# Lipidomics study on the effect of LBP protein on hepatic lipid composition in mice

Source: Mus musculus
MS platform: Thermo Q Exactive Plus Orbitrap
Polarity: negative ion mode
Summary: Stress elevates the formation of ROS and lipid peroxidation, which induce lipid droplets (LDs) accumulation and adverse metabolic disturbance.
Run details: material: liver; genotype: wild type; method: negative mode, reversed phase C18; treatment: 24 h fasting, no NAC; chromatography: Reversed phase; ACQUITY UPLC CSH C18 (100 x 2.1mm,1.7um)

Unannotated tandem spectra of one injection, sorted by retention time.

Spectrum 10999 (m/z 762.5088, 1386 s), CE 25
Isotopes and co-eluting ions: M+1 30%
(144.8892, 439) (218.7470, 416) (255.2319, 588) (301.2102, 1000) (301.2481, 407) (327.2318, 958) (728.6503, 435) (762.5140, 698)

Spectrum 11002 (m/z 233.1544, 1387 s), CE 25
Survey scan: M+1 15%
(97.0648, 50) (116.9196, 33) (159.0648, 137) (164.9260, 56) (188.9419, 73) (224.9944, 28) (233.1541, 1000)

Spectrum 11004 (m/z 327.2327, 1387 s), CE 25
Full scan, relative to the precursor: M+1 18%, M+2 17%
(75.0075, 587) (92.9117, 465) (110.9316, 500) (114.1519, 502) (283.2429, 1000)

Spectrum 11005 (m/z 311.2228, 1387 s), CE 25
(110.1230, 47) (146.9610, 108) (167.8705, 52) (174.9555, 1000) (267.1961, 42) (272.0766, 45) (293.2146, 72)

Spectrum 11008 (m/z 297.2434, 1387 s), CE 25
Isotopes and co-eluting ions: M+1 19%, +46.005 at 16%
(253.2535, 38) (297.2431, 1000)

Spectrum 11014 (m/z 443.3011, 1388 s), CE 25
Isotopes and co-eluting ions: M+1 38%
(75.7938, 319) (98.2733, 470) (113.0234, 505) (226.7029, 1000) (237.8144, 361) (301.2061, 629)

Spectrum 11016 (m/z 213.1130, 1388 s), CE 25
(118.9233, 442) (144.8917, 107) (169.0864, 203) (169.1222, 471) (197.9908, 245) (213.1132, 1000)

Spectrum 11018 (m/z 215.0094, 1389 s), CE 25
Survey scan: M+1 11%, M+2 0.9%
(214.9598, 9) (215.0092, 1000) (215.1279, 8)

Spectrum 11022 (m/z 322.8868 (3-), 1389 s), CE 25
(84.6265, 256) (103.0664, 235) (109.0969, 220) (122.6940, 251) (144.8956, 236) (174.9552, 1000) (183.9088, 239) (195.3080, 242) (227.6175, 724) (232.8900, 280) (290.7218, 252) (301.2298, 383) (356.5189, 244) (443.2821, 261) (508.7631, 270) (836.9142, 316)

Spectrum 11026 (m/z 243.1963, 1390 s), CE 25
(146.9603, 247) (148.9557, 32) (174.9553, 1000) (200.0559, 37) (225.1492, 74) (229.2839, 35) (243.1976, 194)

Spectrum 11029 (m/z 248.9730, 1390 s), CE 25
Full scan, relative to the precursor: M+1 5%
(112.9845, 37) (154.9728, 10) (248.9729, 1000)

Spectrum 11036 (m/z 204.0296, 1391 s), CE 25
(128.9123, 205) (160.0399, 252) (176.0340, 223) (178.0501, 287) (204.0295, 1000)

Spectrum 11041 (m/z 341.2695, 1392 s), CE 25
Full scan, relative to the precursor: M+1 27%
(75.0075, 1000) (94.0440, 145) (157.1181, 178) (184.0113, 175) (281.1413, 168) (283.2635, 350) (297.2428, 344)

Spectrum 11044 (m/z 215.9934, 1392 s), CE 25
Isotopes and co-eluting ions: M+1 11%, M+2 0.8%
(144.0081, 18) (215.9927, 1000)

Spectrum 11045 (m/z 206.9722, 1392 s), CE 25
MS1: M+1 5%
(118.9921, 153) (119.0487, 26) (121.0281, 46) (162.9821, 1000) (163.0760, 32) (163.1125, 24) (168.0477, 24) (206.9725, 501)

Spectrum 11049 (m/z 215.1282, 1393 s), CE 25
(214.9599, 9) (215.0092, 1000) (215.0479, 7) (215.0573, 5) (215.1275, 10)

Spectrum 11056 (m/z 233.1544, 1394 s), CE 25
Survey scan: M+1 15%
(83.0261, 25) (97.0647, 47) (100.9249, 33) (110.9399, 33) (116.9199, 25) (144.9525, 26) (145.9226, 43) (159.0655, 115) (164.0319, 23) (164.9262, 55) (188.9416, 63) (219.9215, 26) (233.1542, 1000)

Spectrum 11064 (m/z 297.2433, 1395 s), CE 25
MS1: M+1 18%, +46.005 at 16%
(88.1180, 32) (297.2427, 1000)

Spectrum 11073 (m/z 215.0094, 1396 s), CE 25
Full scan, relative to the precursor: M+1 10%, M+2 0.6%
(214.9601, 8) (214.9700, 5) (215.0092, 1000) (215.0478, 6) (215.0583, 6) (215.1276, 9)

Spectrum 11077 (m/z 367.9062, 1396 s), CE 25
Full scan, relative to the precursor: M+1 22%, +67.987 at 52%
(108.9504, 284) (187.9409, 644) (200.8244, 279) (208.9300, 295) (231.9309, 1000) (301.2270, 450)

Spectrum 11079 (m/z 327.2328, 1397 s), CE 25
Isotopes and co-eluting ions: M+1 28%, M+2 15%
(75.0071, 463) (83.0265, 358) (110.9436, 337) (227.0446, 1000) (283.2426, 723) (301.2143, 570)

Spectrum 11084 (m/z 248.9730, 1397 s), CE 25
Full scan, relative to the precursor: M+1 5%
(112.9846, 36) (154.9725, 9) (248.9729, 1000)

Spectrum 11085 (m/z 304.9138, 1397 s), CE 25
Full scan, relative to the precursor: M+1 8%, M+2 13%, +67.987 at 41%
(146.9601, 177) (174.9553, 1000) (184.8822, 22) (304.9118, 33)

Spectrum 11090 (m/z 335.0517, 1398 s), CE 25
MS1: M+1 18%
(96.9011, 193) (139.8578, 204) (168.0699, 224) (265.0477, 957) (301.2359, 441) (335.0475, 1000)

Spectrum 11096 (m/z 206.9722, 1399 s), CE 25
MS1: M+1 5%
(118.9922, 159) (121.0285, 66) (135.0455, 26) (162.8917, 32) (162.9821, 1000) (163.0038, 33) (163.0378, 24) (163.0753, 33) (163.9978, 26) (168.0568, 32) (206.9721, 525)

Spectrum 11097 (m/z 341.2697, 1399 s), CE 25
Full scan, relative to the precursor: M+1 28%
(75.0075, 1000) (137.0087, 232) (283.2635, 452) (297.2437, 620) (301.2091, 554) (341.2710, 374)

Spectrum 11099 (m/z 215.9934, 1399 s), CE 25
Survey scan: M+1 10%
(125.8713, 5) (144.0075, 23) (215.9929, 1000)

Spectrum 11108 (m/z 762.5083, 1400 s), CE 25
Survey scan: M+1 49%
(211.8885, 459) (230.0820, 731) (248.8127, 492) (327.2348, 1000) (762.5134, 680)

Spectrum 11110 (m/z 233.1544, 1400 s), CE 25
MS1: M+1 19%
(90.1275, 29) (97.0649, 54) (99.9261, 26) (100.9251, 32) (114.1023, 21) (115.9192, 26) (159.0656, 82) (164.9257, 45) (168.0477, 23) (187.9354, 21) (188.9411, 38) (233.1541, 1000)

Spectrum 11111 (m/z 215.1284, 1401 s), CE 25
(214.9609, 5) (214.9703, 5) (215.0092, 1000) (215.0482, 6) (215.0584, 9) (215.1271, 11)

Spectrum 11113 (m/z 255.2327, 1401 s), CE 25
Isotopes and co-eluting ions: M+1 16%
(254.9572, 35) (255.1251, 55) (255.1596, 130) (255.1973, 119) (255.2323, 1000)

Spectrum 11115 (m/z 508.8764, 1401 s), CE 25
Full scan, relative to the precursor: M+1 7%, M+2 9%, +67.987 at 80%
(81.7111, 59) (87.6773, 65) (93.3652, 60) (171.1833, 88) (174.9556, 386) (304.9142, 1000)

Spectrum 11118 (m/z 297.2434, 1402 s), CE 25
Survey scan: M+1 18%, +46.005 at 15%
(120.1430, 31) (221.0395, 32) (297.2431, 1000)

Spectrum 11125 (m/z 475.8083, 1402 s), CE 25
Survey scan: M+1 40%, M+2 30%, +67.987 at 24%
(90.3777, 365) (100.6807, 333) (186.3254, 406) (349.9384, 446) (386.8488, 363) (401.8069, 1000)

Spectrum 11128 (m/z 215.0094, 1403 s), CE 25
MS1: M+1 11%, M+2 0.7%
(214.9595, 8) (215.0092, 1000) (215.0479, 7) (215.0570, 6) (215.1272, 8)

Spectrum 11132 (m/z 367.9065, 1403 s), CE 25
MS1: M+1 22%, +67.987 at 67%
(183.7755, 283) (187.9402, 1000) (231.9321, 872) (301.2129, 683)

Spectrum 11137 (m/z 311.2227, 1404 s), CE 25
(110.9458, 52) (146.9608, 107) (174.9552, 1000) (271.7303, 53) (293.2133, 74) (293.8567, 51) (311.2260, 509)

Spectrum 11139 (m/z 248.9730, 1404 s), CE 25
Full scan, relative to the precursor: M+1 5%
(112.9845, 33) (154.9725, 7) (248.9729, 1000)

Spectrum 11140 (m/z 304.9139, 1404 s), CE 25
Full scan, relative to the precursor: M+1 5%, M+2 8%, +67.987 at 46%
(146.9605, 174) (174.9553, 1000) (276.9171, 23) (299.7922, 23) (304.9126, 38)

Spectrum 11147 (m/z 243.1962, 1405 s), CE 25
(133.8571, 30) (146.9601, 286) (172.0653, 29) (174.9553, 1000) (197.1917, 40) (225.1492, 73) (230.2826, 37) (243.1982, 235)

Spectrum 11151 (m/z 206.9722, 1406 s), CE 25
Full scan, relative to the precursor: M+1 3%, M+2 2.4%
(87.1222, 28) (94.9201, 25) (117.9172, 27) (118.9917, 151) (121.0285, 59) (135.0453, 30) (162.9820, 1000) (163.0042, 43) (163.0753, 39) (163.1119, 48) (206.9726, 485)

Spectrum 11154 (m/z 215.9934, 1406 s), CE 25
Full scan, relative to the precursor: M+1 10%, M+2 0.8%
(144.0081, 22) (215.9928, 1000)

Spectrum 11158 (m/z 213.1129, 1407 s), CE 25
(118.9231, 285) (131.9551, 129) (151.1119, 264) (169.0862, 242) (169.1222, 528) (169.8942, 120) (197.9917, 157) (213.1128, 1000)

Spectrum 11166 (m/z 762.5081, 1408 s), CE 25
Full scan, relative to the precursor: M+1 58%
(89.9188, 335) (144.0114, 384) (220.8878, 398) (233.9574, 371) (255.2319, 356) (301.2259, 1000) (327.2332, 637) (404.1343, 392) (762.5135, 684)

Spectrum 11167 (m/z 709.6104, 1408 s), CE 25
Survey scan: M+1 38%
(77.7013, 632) (98.2732, 736) (144.9012, 756) (226.6845, 723) (250.4375, 702) (301.2059, 1000) (310.6217, 742) (500.6406, 663)

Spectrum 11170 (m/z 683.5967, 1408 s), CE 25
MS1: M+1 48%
(98.2709, 937) (156.3887, 921) (307.6789, 835) (432.2627, 1000)

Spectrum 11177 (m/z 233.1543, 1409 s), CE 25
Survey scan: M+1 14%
(97.0645, 42) (110.9405, 25) (116.9194, 32) (126.9875, 23) (159.0653, 102) (164.9272, 59) (188.9423, 45) (198.0374, 22) (199.0916, 24) (230.0795, 38) (233.1542, 1000)

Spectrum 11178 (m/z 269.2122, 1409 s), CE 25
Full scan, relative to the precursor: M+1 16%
(225.2219, 38) (269.2118, 1000)

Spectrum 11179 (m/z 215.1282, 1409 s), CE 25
(214.9600, 8) (215.0092, 1000) (215.0478, 6) (215.0575, 6) (215.1277, 10)

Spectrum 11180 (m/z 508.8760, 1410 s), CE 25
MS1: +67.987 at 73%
(168.0470, 89) (174.9559, 412) (301.2203, 162) (304.9138, 1000) (456.1992, 90) (504.0125, 75)

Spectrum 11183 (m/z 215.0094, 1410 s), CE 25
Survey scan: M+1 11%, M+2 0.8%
(214.9609, 5) (214.9704, 5) (215.0092, 1000) (215.0483, 5) (215.0584, 9) (215.1275, 10)
